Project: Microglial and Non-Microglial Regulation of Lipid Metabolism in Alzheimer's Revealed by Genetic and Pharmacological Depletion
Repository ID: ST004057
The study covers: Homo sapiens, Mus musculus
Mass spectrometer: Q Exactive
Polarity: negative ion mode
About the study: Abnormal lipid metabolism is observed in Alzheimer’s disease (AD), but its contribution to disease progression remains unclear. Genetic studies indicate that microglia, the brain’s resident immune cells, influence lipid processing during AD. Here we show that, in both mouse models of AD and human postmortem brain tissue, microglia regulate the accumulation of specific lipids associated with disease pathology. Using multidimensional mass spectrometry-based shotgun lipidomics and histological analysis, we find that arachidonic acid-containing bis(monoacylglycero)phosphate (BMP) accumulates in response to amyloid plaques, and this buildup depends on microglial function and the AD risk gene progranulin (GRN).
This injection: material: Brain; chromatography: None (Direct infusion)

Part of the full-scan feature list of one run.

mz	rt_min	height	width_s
730.562	2.54	8.9e4	6
955.926	2.55	1.1e5	14
872.633	2.55	1.1e5	8
845.542	2.55	1.0e5	6
655.947	2.55	9.9e4	8
895.577	2.56	9.8e4	6
552.955	2.56	1.1e5	4
809.933	2.59	1.0e5	6
830.624	2.62	1.1e5	9
898.484	2.62	9.1e4	8
768.953	2.62	1.1e5	29
818.579	2.62	1.1e5	3
560.451	2.62	8.8e4	7
501.278	2.63	1.0e5	5
693.441	2.64	1.1e5	3
752.845	2.64	1.1e5	5
891.924	2.64	1.1e5	4
681.500	2.64	9.5e4	10
741.500	2.64	8.8e4	6
500.252	2.65	1.1e5	6
884.444	2.66	1.0e5	7
730.562	2.67	1.1e5	5
626.525	2.68	7.3e4	4
889.668	2.69	9.0e4	5
810.940	2.69	8.1e4	4
776.477	2.71	1.1e5	15
845.542	2.71	1.1e5	3
918.925	2.71	1.1e5	9
741.938	2.71	8.8e4	4
858.654	2.72	1.1e5	6
910.934	2.72	1.1e5	3
832.539	2.74	1.1e5	17
858.550	2.74	1.1e5	5
912.456	2.75	1.1e5	7
856.533	2.75	1.1e5	6
834.944	2.75	9.7e4	5
888.932	2.75	9.5e4	6
843.590	2.75	8.8e4	4
830.624	2.76	9.3e4	6
815.515	2.76	9.0e4	5
874.649	2.76	1.0e5	10
818.578	2.78	1.1e5	10
591.399	2.78	1.1e5	9
873.593	2.78	9.0e4	7
753.559	2.81	8.8e4	7
861.544	2.82	1.1e5	3
782.405	2.82	9.8e4	7
941.917	2.82	9.2e4	7
845.605	2.82	8.4e4	9
500.252	2.83	1.1e5	7
768.953	2.83	9.8e4	7
851.522	2.83	9.8e4	8
709.453	2.84	1.1e5	3
776.495	2.84	1.1e5	3
641.944	2.84	1.0e5	5
628.379	2.84	9.6e4	5
569.128	2.84	9.0e4	9
991.914	2.87	1.1e5	12
921.845	2.87	1.1e5	12
755.941	2.87	8.6e4	4
898.484	2.89	1.1e5	8
815.722	2.90	1.1e5	6
910.933	2.90	9.4e4	4
947.580	2.90	8.9e4	7
568.265	2.92	1.1e5	9
772.580	2.92	1.1e5	17
782.405	2.92	8.9e4	4
851.609	2.93	1.1e5	10
858.549	2.93	1.0e5	4
776.495	2.93	1.0e5	3
849.592	2.93	9.5e4	7
660.445	2.95	8.8e4	6
652.948	2.95	8.4e4	4
851.522	2.96	7.4e4	5
599.316	2.97	8.3e4	5
898.503	3.01	1.1e5	4
753.558	3.01	8.6e4	8
845.606	3.01	8.5e4	4
874.649	3.03	1.0e5	8
794.504	3.03	9.7e4	3
884.469	3.03	8.9e4	4
873.592	3.04	7.6e4	5
579.445	3.04	1.0e5	7
608.949	3.05	1.1e5	5
918.925	3.06	9.6e4	7
500.252	3.08	1.1e5	7
560.451	3.08	9.3e4	4
805.471	3.09	1.1e5	13
752.941	3.09	1.1e5	8
888.931	3.09	9.9e4	6
821.465	3.12	9.8e4	3
628.379	3.13	1.1e5	19
830.624	3.13	1.0e5	4
656.572	3.13	1.0e5	6
632.445	3.15	7.5e4	4
870.618	3.16	9.3e4	3
955.926	3.16	9.0e4	9
862.552	3.17	9.6e4	5
849.593	3.18	9.3e4	6
991.912	3.20	1.0e5	3
741.500	3.20	8.3e4	4
838.536	3.22	9.3e4	4
851.609	3.23	1.0e5	7
558.952	3.23	9.5e4	4
821.465	3.24	9.5e4	10
787.850	3.24	7.7e4	6
658.945	3.24	8.4e4	3
919.596	3.24	7.8e4	5
579.445	3.25	1.1e5	23
856.497	3.26	1.0e5	4
955.926	3.26	1.0e5	3
747.432	3.27	1.1e5	8
770.565	3.29	1.0e5	8
884.444	3.30	1.1e5	4
904.513	3.31	9.0e4	12
604.513	3.31	8.2e4	3
910.934	3.31	7.4e4	4
810.941	3.32	8.5e4	8
730.562	3.33	1.1e5	18
572.478	3.33	1.0e5	10
787.850	3.33	7.7e4	4
834.945	3.34	8.7e4	6
886.441	3.34	8.2e4	7
858.550	3.35	1.0e5	5
702.541	3.36	1.1e5	12
918.926	3.36	1.1e5	4
858.654	3.36	1.0e5	26
987.916	3.37	1.1e5	5
501.279	3.37	1.0e5	4
874.649	3.37	9.9e4	2
838.536	3.37	9.5e4	6
873.593	3.39	9.4e4	8
820.640	3.39	9.2e4	3
877.669	3.40	8.8e4	6
864.612	3.40	8.0e4	4
848.562	3.40	7.7e4	4
643.444	3.41	1.1e5	5
921.845	3.41	1.0e5	32
904.513	3.41	8.5e4	5
608.949	3.43	9.9e4	4
805.471	3.43	9.4e4	17
662.535	3.43	8.0e4	5
855.520	3.44	9.2e4	4
638.949	3.44	8.1e4	4
860.551	3.45	9.8e4	9
936.916	3.45	9.4e4	7
884.444	3.46	8.0e4	8
832.540	3.48	1.1e5	4
821.465	3.48	1.1e5	15
845.606	3.48	8.9e4	3
852.524	3.49	9.3e4	4
810.597	3.50	9.3e4	5
876.483	3.50	7.1e4	3
851.609	3.51	1.1e5	3
879.498	3.51	1.0e5	4
898.484	3.51	8.7e4	6
890.680	3.51	1.1e5	6
855.520	3.52	1.0e5	13
686.950	3.52	7.2e4	5
747.432	3.53	1.1e5	8
866.514	3.53	1.0e5	8
577.259	3.53	8.6e4	6
856.497	3.54	1.1e5	10
851.523	3.54	1.0e5	6
501.279	3.54	9.7e4	3
874.649	3.54	8.7e4	5
770.566	3.55	9.4e4	4
852.934	3.56	9.8e4	17
643.444	3.57	1.1e5	13
809.933	3.57	1.1e5	4
684.471	3.57	8.5e4	8
752.941	3.57	8.4e4	7
815.722	3.57	7.8e4	8
741.500	3.58	8.8e4	8
680.571	3.58	8.7e4	6
888.932	3.59	7.6e4	7
702.541	3.60	1.0e5	7
879.496	3.60	8.5e4	7
886.503	3.60	8.0e4	8
830.623	3.61	9.6e4	8
579.445	3.61	8.3e4	5
815.515	3.62	1.1e5	11
500.252	3.62	1.1e5	3
572.478	3.62	1.0e5	18
681.500	3.62	8.1e4	5
874.603	3.64	9.5e4	6
858.550	3.65	8.7e4	6
898.485	3.65	1.0e5	9
809.561	3.65	9.7e4	6
783.568	3.66	1.0e5	19
533.234	3.66	1.0e5	13
923.608	3.66	8.8e4	5
628.379	3.67	1.1e5	10
851.608	3.67	1.1e5	3
991.913	3.67	1.1e5	3
501.279	3.67	1.1e5	6
877.586	3.67	8.5e4	3
904.513	3.68	1.1e5	13
886.441	3.68	1.0e5	4
652.948	3.68	8.2e4	7
866.514	3.69	1.1e5	4
569.440	3.69	1.1e5	10
537.265	3.69	1.1e5	7
873.592	3.69	9.7e4	5
855.933	3.69	7.9e4	4
685.588	3.69	7.6e4	4
650.400	3.71	7.9e4	6
838.536	3.72	1.1e5	6
747.432	3.74	1.1e5	9
758.932	3.74	8.4e4	5
754.511	3.75	9.7e4	4
810.596	3.75	8.8e4	4
668.960	3.75	7.5e4	4
925.920	3.76	1.1e5	8
918.925	3.76	9.2e4	5
877.668	3.76	8.9e4	3
779.477	3.77	1.1e5	18
625.941	3.77	1.1e5	14
820.539	3.77	1.0e5	9
834.944	3.77	1.0e5	6
847.502	3.77	8.7e4	6
877.586	3.77	8.3e4	4
740.423	3.77	8.2e4	10
879.497	3.77	8.1e4	3
898.485	3.78	8.2e4	5
805.471	3.79	9.3e4	13
591.399	3.79	9.2e4	10
904.514	3.79	8.2e4	9
626.525	3.79	7.9e4	12
851.608	3.81	9.7e4	3
876.483	3.84	8.5e4	6
652.949	3.85	9.4e4	5
918.926	3.86	7.7e4	8
500.252	3.86	9.5e4	4
650.400	3.86	8.3e4	7
879.497	3.87	9.0e4	4
569.439	3.87	9.0e4	9
638.949	3.87	7.9e4	7
746.557	3.88	1.0e5	7
821.465	3.88	8.4e4	5
718.526	3.89	1.1e5	4
537.265	3.89	1.1e5	9
851.522	3.89	1.0e5	3
874.603	3.89	9.8e4	7
568.265	3.89	8.5e4	7
832.540	3.90	1.0e5	15
873.593	3.90	8.2e4	6
643.444	3.91	1.1e5	6
815.722	3.91	9.8e4	7
824.527	3.91	9.3e4	5
818.579	3.91	9.0e4	3
577.259	3.91	8.4e4	5
752.941	3.94	8.6e4	5
877.668	3.94	7.8e4	3
569.128	3.95	9.4e4	4
504.955	3.97	1.1e5	8
884.444	3.97	7.2e4	4
